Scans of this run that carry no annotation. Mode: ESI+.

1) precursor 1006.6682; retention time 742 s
543.339|7.3; 599.406|17.2; 653.323|17.0;
655.495|3.8; 675.526|7.2; 691.320|5.1;
708.372|15.0; 709.311|34.5; 710.259|3.7;
731.525|18.7; 747.227|14.6; 763.840|9.1;
765.132|100.0; 765.951|3.9; 787.565|6.9;
803.610|12.9; 819.510|8.7; 821.108|84.4

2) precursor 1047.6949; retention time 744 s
495.658|64.9; 634.359|33.9; 691.021|94.8;
734.122|100.0; 739.188|42.7; 771.827|42.1;
827.321|56.8; 837.643|50.9; 907.719|28.4;
927.477|46.0; 962.465|30.4; 963.565|43.3;
986.946|55.1; 990.473|68.8; 1003.933|41.3;
1009.790|36.7; 1011.736|34.4; 1029.788|30.1

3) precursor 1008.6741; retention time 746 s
259.252|11.6; 655.312|15.5; 676.427|10.6;
709.327|18.3; 710.385|45.4; 711.397|43.0;
731.430|14.7; 732.537|18.3; 733.603|13.0;
765.009|21.0; 766.126|100.0; 767.218|70.4;
804.825|14.1; 805.670|10.5; 821.405|17.9;
822.246|28.7; 823.389|76.9; 897.642|18.4

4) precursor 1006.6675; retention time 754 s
404.015|22.4; 527.352|17.9; 637.436|21.0;
652.077|16.2; 691.249|15.4; 704.351|14.2;
709.300|58.2; 764.603|17.9; 765.267|100.0;
800.648|13.5; 820.722|52.4; 821.427|47.0;
908.704|13.0; 921.282|24.0; 924.544|19.5;
946.428|32.1; 948.577|38.1; 970.890|25.0

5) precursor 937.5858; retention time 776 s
259.021|5.6; 629.436|18.3; 637.400|64.3;
659.391|100.0; 661.428|16.7

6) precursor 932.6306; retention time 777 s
576.348|62.2; 609.455|46.6; 629.551|51.8;
632.748|70.3; 648.221|71.4; 672.570|57.6;
747.076|76.5; 758.738|26.0; 790.780|96.2;
793.275|62.9; 821.417|68.0; 845.798|63.9;
847.992|64.5; 848.761|26.7; 851.017|97.8;
872.514|100.0; 894.706|41.1; 896.178|66.1

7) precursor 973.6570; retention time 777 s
463.281|47.3; 481.295|10.7; 555.231|100.0;
592.119|13.2; 617.304|80.3; 738.383|10.6;
743.384|11.9; 799.500|14.1; 805.616|11.7;
853.492|10.2; 857.371|25.5; 881.467|14.5;
890.996|15.0; 901.876|16.4; 929.625|14.0;
943.242|27.3; 955.746|27.5; 956.428|14.1

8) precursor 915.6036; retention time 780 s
286.983|41.1; 367.120|19.5; 495.390|14.6;
577.476|19.8; 585.312|26.4; 598.750|14.9;
630.614|14.2; 637.357|15.7; 653.219|21.6;
734.539|13.0; 830.390|59.5; 833.436|56.7;
847.355|19.4; 852.366|32.3; 855.818|86.9;
857.428|47.9; 897.658|100.0; 907.752|16.0

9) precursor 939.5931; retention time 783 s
631.513|9.2; 637.452|5.9; 638.549|10.4;
639.510|14.2; 659.527|6.9; 660.447|23.9;
661.462|100.0; 662.574|3.9

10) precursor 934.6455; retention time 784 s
527.318|31.6; 635.673|16.4; 639.413|14.6;
659.584|20.0; 675.522|32.1; 692.420|33.8;
693.401|61.4; 731.570|44.3; 747.820|42.9;
748.671|75.4; 749.413|100.0; 787.387|35.3;
805.488|32.1; 843.406|25.8; 852.507|26.9;
861.090|16.1; 899.532|16.0; 916.417|21.0

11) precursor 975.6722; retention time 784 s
286.832|19.9; 545.162|19.1; 555.310|51.3;
601.763|24.3; 617.155|45.6; 715.260|22.8;
725.622|35.6; 757.239|37.5; 760.246|31.1;
837.185|33.5; 851.745|46.0; 872.194|35.7;
890.385|100.0; 891.104|36.2; 893.603|28.8;
915.500|24.7; 918.473|62.8; 940.239|28.2

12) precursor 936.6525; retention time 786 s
637.335|30.6; 638.392|20.4; 658.469|42.3;
659.466|74.5; 660.388|40.7; 694.350|50.8;
695.152|53.5; 732.322|41.6; 733.480|49.0;
749.635|25.5; 750.532|89.1; 751.454|100.0;
789.677|21.2; 806.896|23.5; 807.766|32.0;
845.662|19.5; 851.484|72.6; 901.601|91.8

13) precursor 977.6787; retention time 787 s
256.917|18.7; 266.750|15.1; 287.098|17.9;
324.154|22.9; 339.097|15.5; 613.343|23.0;
637.203|16.8; 671.669|26.0; 685.449|100.0;
717.401|45.9; 887.669|21.8; 895.480|21.2;
917.435|65.7; 919.554|35.0; 921.864|28.8;
941.805|42.2; 947.667|42.9; 959.504|16.6

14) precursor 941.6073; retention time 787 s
632.460|11.1; 633.528|6.2; 661.515|38.1;
662.508|100.0; 663.479|43.2

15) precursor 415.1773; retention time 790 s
107.031|73.5; 119.158|4.1; 149.039|16.1;
159.029|59.2; 161.010|10.3; 171.001|13.5;
173.171|5.4; 185.055|5.3; 189.104|11.7;
201.001|32.1; 213.052|14.2; 219.019|44.9;
231.053|36.4; 249.064|67.1; 267.059|9.9;
309.083|100.0; 397.313|5.8; 398.358|4.6

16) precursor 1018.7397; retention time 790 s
417.408|16.3; 639.423|15.5; 659.570|14.8;
731.617|19.4; 740.547|35.7; 796.860|14.7;
875.399|15.7; 877.352|25.6; 900.467|18.4;
925.691|16.6; 930.825|35.3; 933.508|40.9;
936.735|26.7; 955.740|100.0; 956.609|17.9;
958.678|64.3; 982.750|24.8; 983.692|27.7

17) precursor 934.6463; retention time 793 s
527.298|26.9; 636.652|8.6; 637.407|14.5;
639.474|8.5; 675.518|15.1; 691.658|8.2;
693.230|47.1; 731.441|46.4; 747.145|4.7;
748.700|53.3; 749.476|100.0; 787.580|18.7;
804.450|8.0; 805.422|19.8; 843.500|10.9;
860.724|9.1; 861.456|10.5; 899.648|47.7

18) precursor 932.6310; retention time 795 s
262.266|23.6; 325.375|26.3; 365.386|18.7;
473.520|15.1; 596.521|29.8; 633.303|17.9;
672.398|29.8; 691.420|19.0; 787.491|100.0;
812.637|16.8; 816.398|27.3; 847.345|19.5;
859.473|21.2; 872.140|97.6; 888.033|18.6;
897.626|93.4; 900.586|20.9; 915.068|37.0

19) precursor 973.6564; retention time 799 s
349.383|42.7; 463.303|31.8; 605.638|23.0;
633.219|28.7; 711.275|26.9; 713.332|40.0;
716.602|35.4; 782.639|25.1; 855.552|60.5;
861.482|30.8; 872.517|33.7; 891.487|100.0;
899.493|40.1; 900.103|29.7; 909.337|59.0;
919.494|46.1; 932.255|34.7; 955.500|37.6

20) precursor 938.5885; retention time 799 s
629.435|7.7; 630.523|7.3; 631.439|4.2;
637.382|8.8; 638.481|18.4; 659.398|40.8;
660.416|100.0; 661.392|29.2; 662.449|36.1;
720.396|7.3; 856.623|5.4; 896.590|6.8

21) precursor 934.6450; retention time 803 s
223.132|11.0; 562.269|14.1; 604.240|25.6;
607.290|25.9; 637.248|12.3; 692.941|14.8;
731.565|17.2; 748.589|11.5; 749.524|65.9;
792.750|12.6; 849.507|25.4; 852.028|46.3;
852.789|50.4; 858.631|18.3; 874.490|41.9;
892.603|18.5; 899.530|24.9; 902.387|100.0

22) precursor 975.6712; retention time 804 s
406.696|40.8; 471.561|49.9; 596.963|43.4;
729.513|39.1; 731.538|25.4; 736.879|18.0;
739.696|26.0; 813.775|24.1; 860.348|28.4;
874.819|37.6; 890.545|21.0; 893.023|56.8;
894.032|33.7; 915.631|100.0; 917.432|93.6;
924.882|76.4; 932.190|31.3; 939.571|65.1

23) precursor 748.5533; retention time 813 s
184.003|97.9; 339.286|2.2; 417.318|1.4;
476.357|19.0; 494.298|60.4; 504.321|57.5;
522.309|100.0; 523.307|3.0; 605.046|1.3;
607.575|3.1; 666.097|1.3; 688.412|2.8;
689.485|3.3; 697.291|1.4; 703.446|2.1;
728.482|1.4; 730.540|24.7; 731.535|3.5

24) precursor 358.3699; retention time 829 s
150.168|1.9; 210.131|2.7; 237.120|4.2;
241.029|3.0; 246.208|2.6; 265.246|6.0;
266.281|25.9; 276.054|5.9; 283.277|5.7;
284.262|37.5; 286.269|6.0; 296.279|7.7;
301.233|5.4; 315.380|1.4; 322.317|8.4;
323.286|3.2; 349.156|13.0; 358.365|100.0

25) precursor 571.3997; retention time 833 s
181.122|10.5; 199.029|12.4; 203.031|20.0;
285.194|8.2; 372.282|8.0; 377.817|8.4;
419.419|10.2; 428.332|8.0; 436.700|8.5;
441.419|8.8; 488.964|22.7; 511.458|8.5;
513.229|9.2; 552.365|11.0; 553.266|23.7;
554.363|100.0; 556.399|12.7; 562.984|9.6

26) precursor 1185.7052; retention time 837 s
774.584|31.4; 803.563|36.6; 842.390|29.1;
847.473|32.7; 865.586|91.8; 868.810|30.9;
887.757|65.4; 906.650|39.5; 911.554|31.8;
1069.603|100.0; 1070.460|39.6; 1125.508|87.9;
1134.479|76.3; 1139.615|62.5; 1150.595|38.1;
1155.974|54.9; 1167.516|52.2; 1168.229|67.1

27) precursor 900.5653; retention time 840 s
310.185|11.6; 557.605|5.8; 623.204|6.3;
682.402|11.2; 756.834|5.0; 813.525|25.5;
815.458|14.4; 817.755|5.7; 840.494|100.0;
842.495|37.1; 854.892|6.7; 858.527|10.8;
862.451|8.6; 864.375|19.0; 865.691|6.8;
882.386|9.3; 883.798|11.1; 900.558|23.0

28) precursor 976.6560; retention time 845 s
457.140|23.0; 513.260|13.2; 563.223|6.7;
569.318|17.3; 619.444|3.7; 620.824|4.3;
621.931|19.9; 623.125|100.0; 625.311|4.1;
675.525|3.1; 677.755|13.6; 679.017|59.0;
679.808|3.4; 681.365|4.7; 731.548|2.3;
734.686|14.5; 735.328|14.1; 791.475|4.0

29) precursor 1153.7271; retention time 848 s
393.364|28.5; 435.411|44.3; 761.240|16.5;
799.340|33.1; 817.480|30.1; 824.658|28.5;
844.258|12.8; 856.799|34.6; 865.461|16.5;
1037.388|11.8; 1068.644|25.6; 1069.537|54.3;
1071.462|12.8; 1079.880|12.4; 1093.852|81.5;
1096.633|28.9; 1109.802|34.7; 1135.763|100.0

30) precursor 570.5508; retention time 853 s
121.152|4.1; 123.148|4.5; 135.039|2.8;
137.166|2.5; 149.163|4.4; 207.235|4.6;
225.203|29.7; 272.273|100.0; 328.375|8.3;
371.369|4.5; 483.401|2.6; 496.505|11.2;
511.179|3.2; 514.366|3.8; 552.838|6.7;
553.471|13.2; 561.021|2.9; 570.555|10.2

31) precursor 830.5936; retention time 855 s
227.976|28.0; 244.197|19.3; 524.608|46.2;
570.579|98.7; 571.675|65.7; 645.538|100.0;
674.896|18.5; 732.640|24.0; 737.664|19.4;
743.561|18.3; 745.413|20.4; 746.643|19.2;
770.577|23.2; 771.534|47.1; 772.708|35.1;
795.705|29.3; 812.715|38.1; 813.539|23.6

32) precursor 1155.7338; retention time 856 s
580.944|24.5; 696.512|56.0; 791.537|30.4;
849.629|19.8; 859.805|31.9; 868.665|26.4;
877.186|24.4; 924.806|15.9; 974.699|39.9;
1040.474|15.4; 1070.730|20.4; 1088.442|19.3;
1093.875|15.2; 1095.529|15.1; 1096.912|44.6;
1097.965|35.0; 1124.418|100.0; 1138.000|63.8

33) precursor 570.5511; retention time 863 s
121.064|3.3; 123.068|4.0; 135.120|5.8;
137.132|4.7; 139.176|2.6; 149.158|4.6;
151.182|5.4; 153.152|3.0; 163.102|2.7;
207.235|6.3; 225.180|47.6; 254.225|18.9;
272.288|100.0; 371.297|5.8; 496.672|14.2;
514.603|4.3; 552.658|3.9; 553.457|21.6

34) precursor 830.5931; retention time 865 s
283.080|25.7; 323.298|14.6; 524.504|27.2;
570.453|65.9; 571.579|50.7; 645.645|100.0;
688.721|17.3; 745.635|22.9; 748.591|46.5;
756.596|22.3; 771.754|36.7; 772.627|79.7;
773.650|25.9; 786.566|15.5; 799.935|38.1;
809.207|25.1; 812.900|16.9; 813.928|15.3

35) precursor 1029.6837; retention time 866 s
337.173|38.9; 666.254|45.6; 669.315|28.9;
693.616|29.5; 700.929|29.6; 715.202|29.2;
751.245|42.2; 752.742|36.6; 761.342|18.3;
787.142|22.3; 899.900|23.7; 907.429|21.4;
938.673|19.1; 947.476|51.3; 969.570|100.0;
971.622|26.7; 993.473|21.8; 1011.775|66.7

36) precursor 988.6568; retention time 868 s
469.119|38.6; 525.205|17.5; 563.203|6.9;
581.302|17.8; 633.510|11.6; 634.598|35.5;
635.237|100.0; 637.420|3.9; 675.461|4.1;
689.371|5.7; 690.145|20.2; 691.177|79.4;
693.515|5.5; 731.509|5.5; 744.783|4.2;
745.768|5.5; 746.739|18.5; 747.378|14.8

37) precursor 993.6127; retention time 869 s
465.190|3.3; 693.426|40.5; 694.540|5.4;
715.395|100.0; 716.441|10.9; 848.493|3.3;
899.685|22.5; 900.672|5.1; 908.707|4.6;
921.644|40.8; 922.687|4.9; 951.483|4.8

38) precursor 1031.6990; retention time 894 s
404.917|16.9; 547.329|16.9; 628.525|14.1;
683.666|23.6; 700.799|20.1; 775.405|31.1;
787.403|23.4; 827.795|26.5; 853.523|24.0;
913.522|16.6; 915.672|13.0; 971.573|100.0;
972.607|13.6; 994.556|41.9; 995.575|38.2;
1013.227|15.7; 1013.871|79.8; 1014.765|19.9

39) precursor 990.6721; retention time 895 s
471.266|35.4; 527.336|20.1; 563.330|8.0;
583.384|29.3; 635.430|11.9; 636.092|7.5;
637.169|100.0; 639.443|4.2; 675.432|5.1;
691.309|5.0; 692.595|36.6; 693.414|39.8;
695.515|4.4; 731.484|6.0; 747.206|4.1;
748.282|8.4; 749.211|24.9; 805.476|3.8

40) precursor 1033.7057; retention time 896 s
407.103|48.4; 631.170|30.2; 677.125|26.0;
751.386|27.5; 815.872|70.8; 853.538|49.5;
879.815|27.1; 915.532|32.4; 924.634|35.4;
926.392|21.6; 939.443|25.4; 943.495|27.8;
948.758|53.7; 973.549|100.0; 975.792|25.0;
978.804|32.4; 991.608|42.0; 1015.881|33.4

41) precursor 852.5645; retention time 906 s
122.026|1.6; 125.001|1.6; 141.946|1.5;
154.827|1.6; 174.783|1.5; 184.074|100.0;
286.992|27.5; 307.236|1.7; 324.007|2.9;
353.930|1.6; 361.664|1.7; 420.421|1.6;
489.359|1.6; 497.416|1.6; 575.961|1.6;
705.843|2.1; 765.453|5.0; 786.779|1.7

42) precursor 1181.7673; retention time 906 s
264.052|30.1; 308.977|71.4; 587.526|100.0;
614.969|46.4; 765.723|29.8; 839.507|31.9;
874.767|29.9; 888.715|73.1; 897.621|44.3;
903.624|94.9; 911.773|59.9; 955.644|35.5;
1034.027|42.7; 1123.416|46.8; 1125.614|97.2;
1135.949|58.0; 1154.784|61.3; 1164.042|65.4

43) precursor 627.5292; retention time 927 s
147.178|2.0; 172.109|1.5; 203.198|2.8;
204.236|4.2; 214.267|1.5; 265.285|2.7;
269.212|5.1; 270.180|8.8; 271.145|3.0;
287.349|1.6; 322.304|1.8; 338.289|2.5;
339.294|65.9; 340.283|100.0; 341.273|57.4;
394.350|2.7; 469.374|1.7; 553.499|1.6

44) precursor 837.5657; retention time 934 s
251.279|3.0; 481.357|3.2; 533.306|2.0;
577.736|1.6; 581.099|2.3; 594.400|2.0;
650.657|3.6; 651.795|19.9; 652.557|100.0;
750.474|3.4; 753.120|1.8; 755.392|5.3;
756.297|1.9; 777.471|8.2; 778.542|5.2;
803.569|2.4; 806.408|2.4; 819.611|4.8

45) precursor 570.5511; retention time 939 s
121.140|4.7; 123.064|4.5; 125.160|2.5;
135.079|12.4; 137.063|4.7; 149.180|7.2;
151.100|4.0; 153.153|2.6; 158.163|4.2;
163.056|4.4; 207.194|5.5; 225.163|49.6;
254.294|22.4; 272.280|100.0; 328.317|14.6;
496.552|13.1; 514.611|3.4; 553.471|3.1

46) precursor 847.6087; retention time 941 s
283.093|39.8; 459.476|27.1; 506.296|33.0;
509.239|100.0; 566.859|31.6; 569.549|29.8;
570.533|23.0; 587.698|24.2; 603.691|22.1;
702.608|30.3; 735.581|39.3; 746.540|30.6;
760.482|34.4; 765.552|40.1; 788.718|35.0;
789.492|35.8; 790.613|36.6; 829.473|67.9

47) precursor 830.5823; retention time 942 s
184.014|13.2; 475.290|7.2; 524.480|12.3;
536.872|8.1; 570.610|45.8; 571.618|21.9;
575.606|9.0; 645.566|46.0; 685.542|7.4;
743.410|100.0; 744.349|17.5; 745.408|12.6;
748.443|9.6; 749.404|8.2; 767.553|7.5;
770.480|17.6; 771.602|47.1; 812.651|19.8

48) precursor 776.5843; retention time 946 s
184.003|39.4; 504.332|51.8; 522.297|100.0;
593.501|2.6; 716.275|1.0; 717.443|11.2;
758.513|7.6

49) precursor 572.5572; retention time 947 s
121.047|8.9; 123.100|9.7; 135.036|14.1;
151.129|10.9; 163.198|6.8; 225.114|51.0;
226.211|47.0; 227.275|11.1; 254.217|18.4;
255.323|17.2; 272.257|80.8; 273.285|100.0;
274.293|42.7; 328.406|6.7; 329.383|15.2;
497.579|14.0; 498.567|11.1; 554.865|7.4

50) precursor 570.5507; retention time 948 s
121.128|6.2; 125.078|1.5; 135.156|10.4;
137.104|6.6; 149.090|6.5; 151.145|3.7;
153.125|3.0; 163.167|2.2; 167.185|1.3;
195.153|1.4; 209.232|1.7; 225.210|52.1;
226.010|2.1; 254.319|21.2; 272.328|100.0;
283.325|1.9; 496.582|11.1; 514.591|2.1

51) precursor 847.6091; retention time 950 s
221.945|20.2; 282.926|30.4; 284.026|26.7;
285.022|11.7; 459.325|21.7; 509.345|33.0;
570.549|12.7; 577.383|15.7; 586.503|10.8;
587.511|24.2; 604.502|12.8; 641.206|11.2;
662.571|14.8; 746.401|13.7; 787.854|23.7;
789.428|100.0; 795.855|10.7; 829.566|15.1

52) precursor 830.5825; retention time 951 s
183.976|9.8; 255.033|7.1; 311.193|7.7;
541.233|6.5; 570.571|71.2; 571.590|26.7;
582.177|5.3; 588.339|14.9; 647.512|7.8;
689.789|5.9; 743.542|100.0; 744.541|28.8;
771.689|25.2; 772.363|6.3; 794.624|7.0;
811.980|9.5; 812.699|33.5; 813.572|12.3

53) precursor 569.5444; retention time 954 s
121.053|6.2; 123.161|6.3; 125.144|3.0;
129.112|2.4; 135.128|7.3; 137.111|4.5;
149.188|6.4; 150.069|2.4; 153.139|2.1;
161.197|2.0; 163.155|2.7; 207.264|7.5;
225.146|53.0; 253.259|32.2; 271.298|100.0;
283.347|6.1; 495.559|19.3; 513.593|3.2

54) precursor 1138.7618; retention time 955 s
163.112|8.1; 205.124|6.4; 219.176|48.9;
286.993|4.6; 415.177|15.0; 471.241|9.9;
527.302|9.1; 563.231|100.0; 619.294|59.8;
675.357|77.0; 711.287|11.0; 729.294|8.5;
731.420|87.6; 787.482|38.7; 843.545|28.9;
874.544|9.3; 879.477|4.2; 899.610|5.5

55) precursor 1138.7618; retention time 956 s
563.231|33.4; 619.276|34.8; 675.348|47.8;
726.673|4.7; 727.666|10.7; 729.094|100.0;
731.423|71.4; 784.451|49.0; 785.320|63.6;
785.960|3.9; 787.503|14.1; 839.568|11.9;
840.791|40.5; 841.479|38.0; 843.501|14.1;
895.666|4.5; 897.195|26.5; 953.374|6.5

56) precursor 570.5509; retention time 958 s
121.122|5.2; 123.149|7.9; 135.105|10.4;
136.096|4.2; 137.094|4.5; 149.193|6.8;
150.192|5.2; 151.186|3.9; 173.195|3.7;
225.197|45.4; 226.288|18.0; 254.318|19.8;
272.299|100.0; 273.287|52.7; 328.339|11.9;
496.502|7.1; 497.525|9.5; 554.461|4.1

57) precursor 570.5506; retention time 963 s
121.134|4.6; 123.164|5.6; 135.077|8.9;
137.166|4.8; 139.158|1.1; 149.109|5.4;
151.112|3.6; 153.147|1.9; 162.994|2.9;
225.194|42.8; 254.299|18.3; 271.285|3.7;
272.324|100.0; 283.235|1.8; 299.341|1.4;
328.346|11.9; 496.588|11.4; 553.606|1.3

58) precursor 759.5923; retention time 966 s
184.053|2.1; 282.323|1.6; 447.200|1.6;
504.138|4.6; 505.339|1.8; 571.914|2.6;
572.685|5.7; 573.691|3.5; 574.575|14.6;
618.434|13.0; 642.262|2.5; 698.863|2.2;
700.529|13.4; 701.536|100.0; 709.656|2.5;
715.351|3.1; 716.518|18.5; 741.646|2.6

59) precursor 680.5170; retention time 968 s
184.044|1.0; 184.074|100.0; 185.078|26.0;
186.079|11.3

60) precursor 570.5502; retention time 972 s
121.113|4.3; 123.050|5.1; 125.154|1.5;
135.099|8.1; 137.110|3.4; 149.124|5.2;
151.136|2.6; 153.109|2.1; 163.105|1.6;
172.163|3.8; 225.222|40.6; 272.338|100.0;
496.512|13.2; 514.547|2.4

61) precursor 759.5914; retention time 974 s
184.048|12.3; 311.300|10.6; 433.287|34.6;
447.281|19.7; 503.388|26.6; 504.137|5.8;
618.538|20.7; 641.859|14.1; 649.360|12.1;
685.531|6.1; 699.674|12.1; 700.733|60.6;
701.594|100.0; 702.602|20.4; 709.361|8.4;
714.984|20.0; 716.542|13.0; 724.724|9.2

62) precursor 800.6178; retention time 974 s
146.983|51.9; 184.075|24.4; 334.181|2.4;
340.296|2.6; 413.207|4.0; 424.193|3.7;
459.249|4.7; 460.254|6.5; 461.258|9.3;
470.267|4.8; 513.240|3.8; 570.545|6.1;
595.475|20.9; 617.456|100.0; 712.492|19.7;
713.495|26.7; 734.208|2.4; 741.448|15.1

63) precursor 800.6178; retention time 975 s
231.032|2.3; 459.390|4.0; 460.303|7.0;
461.304|5.2; 462.503|1.0; 569.582|1.2;
570.620|3.4; 617.513|16.9; 712.553|18.4;
713.536|13.7; 740.807|13.7; 741.502|100.0;
782.544|1.5

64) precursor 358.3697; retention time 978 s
88.062|11.6; 93.071|2.4; 106.054|7.6;
128.171|3.9; 232.252|2.7; 247.211|2.4;
248.286|4.5; 252.201|9.4; 266.291|20.8;
274.330|4.1; 284.067|9.7; 297.190|2.9;
298.329|7.1; 299.277|3.0; 324.247|2.3;
340.358|100.0; 343.208|7.6; 349.389|7.0

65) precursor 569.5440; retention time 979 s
121.099|3.9; 122.934|6.5; 135.136|10.9;
137.163|3.8; 139.123|1.7; 149.117|6.2;
151.101|3.1; 153.160|2.4; 171.215|2.5;
195.251|1.4; 207.183|3.9; 225.135|48.5;
253.300|17.5; 271.260|100.0; 272.284|2.2;
281.257|1.4; 327.345|14.5; 495.566|7.2

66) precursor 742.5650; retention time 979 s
184.029|100.0; 351.274|4.1; 403.290|4.4;
463.396|4.2; 535.587|21.5; 557.881|5.5;
559.416|6.2; 570.615|6.2; 601.584|3.9;
606.603|5.0; 617.685|4.0; 618.527|40.2;
682.094|3.5; 683.440|69.0; 684.475|5.6;
707.643|5.2; 724.315|7.1; 726.179|4.3

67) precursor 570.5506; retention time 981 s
121.012|5.0; 123.116|4.6; 135.117|13.8;
136.055|3.3; 137.063|6.9; 149.080|7.4;
151.148|3.8; 163.083|3.5; 172.184|3.8;
225.158|47.5; 226.191|16.6; 254.251|16.6;
272.286|100.0; 273.287|42.1; 328.307|11.7;
329.315|8.6; 496.571|11.1; 497.487|10.3

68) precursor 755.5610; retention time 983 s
114.062|1.6; 123.032|1.6; 146.982|2.0;
184.075|100.0; 185.078|11.4; 225.222|3.5;
272.298|4.5; 280.143|1.8; 287.308|1.6;
331.000|1.5; 337.035|1.5; 359.329|3.1;
568.545|1.7; 570.551|45.7; 597.646|1.6;
614.514|2.2; 615.292|1.5; 747.805|1.5

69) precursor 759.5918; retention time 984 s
184.003|31.0; 419.307|16.0; 429.264|14.8;
502.880|14.2; 503.557|16.6; 571.715|16.0;
572.648|21.7; 574.578|72.6; 576.608|28.0;
605.741|31.5; 618.599|66.4; 647.758|16.1;
699.674|22.4; 700.533|100.0; 701.499|60.4;
704.613|23.7; 716.518|59.8; 741.598|19.9

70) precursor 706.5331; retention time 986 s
125.001|1.1; 184.075|100.0; 184.098|1.1;
185.078|26.0; 186.079|12.8

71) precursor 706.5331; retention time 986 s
184.057|100.0; 185.059|33.3; 186.049|13.2

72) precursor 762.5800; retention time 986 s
108.089|3.9; 127.874|4.3; 143.007|4.2;
184.074|100.0; 226.818|4.6; 259.997|4.4;
275.288|4.2; 277.950|4.4; 324.241|4.9;
382.135|4.0; 385.011|4.1; 424.466|4.1;
453.367|4.3; 480.092|4.5; 557.292|3.9;
562.958|4.2; 569.696|4.7; 753.859|4.5

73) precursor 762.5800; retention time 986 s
184.075|42.9; 450.197|10.3; 476.365|9.3;
550.447|25.1; 563.614|11.8; 575.657|7.4;
577.544|43.5; 584.086|12.5; 620.884|5.8;
621.505|100.0; 635.511|4.9; 675.643|7.2;
700.724|5.7; 703.306|7.1; 704.564|94.4;
718.866|6.3; 744.621|10.1; 745.473|7.0

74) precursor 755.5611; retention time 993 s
95.086|1.8; 140.028|1.2; 184.074|100.0;
185.078|12.2; 208.940|1.2; 222.016|2.0;
225.222|1.2; 229.839|1.2; 272.299|2.5;
324.002|1.7; 346.335|2.1; 359.331|2.1;
443.911|1.1; 567.488|1.1; 570.550|23.4;
668.783|1.1; 695.765|1.1; 755.570|3.3

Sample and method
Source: Homo sapiens
Acquired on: LTQ Orbitrap Velos
Study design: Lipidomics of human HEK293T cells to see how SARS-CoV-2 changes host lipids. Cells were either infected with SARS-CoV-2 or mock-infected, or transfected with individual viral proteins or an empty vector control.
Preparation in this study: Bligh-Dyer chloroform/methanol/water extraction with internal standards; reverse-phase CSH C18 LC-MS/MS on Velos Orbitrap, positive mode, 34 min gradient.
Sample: material: cells; strain: HEK293T; time: 48 h; treatment: viral protein E plasmid
Title: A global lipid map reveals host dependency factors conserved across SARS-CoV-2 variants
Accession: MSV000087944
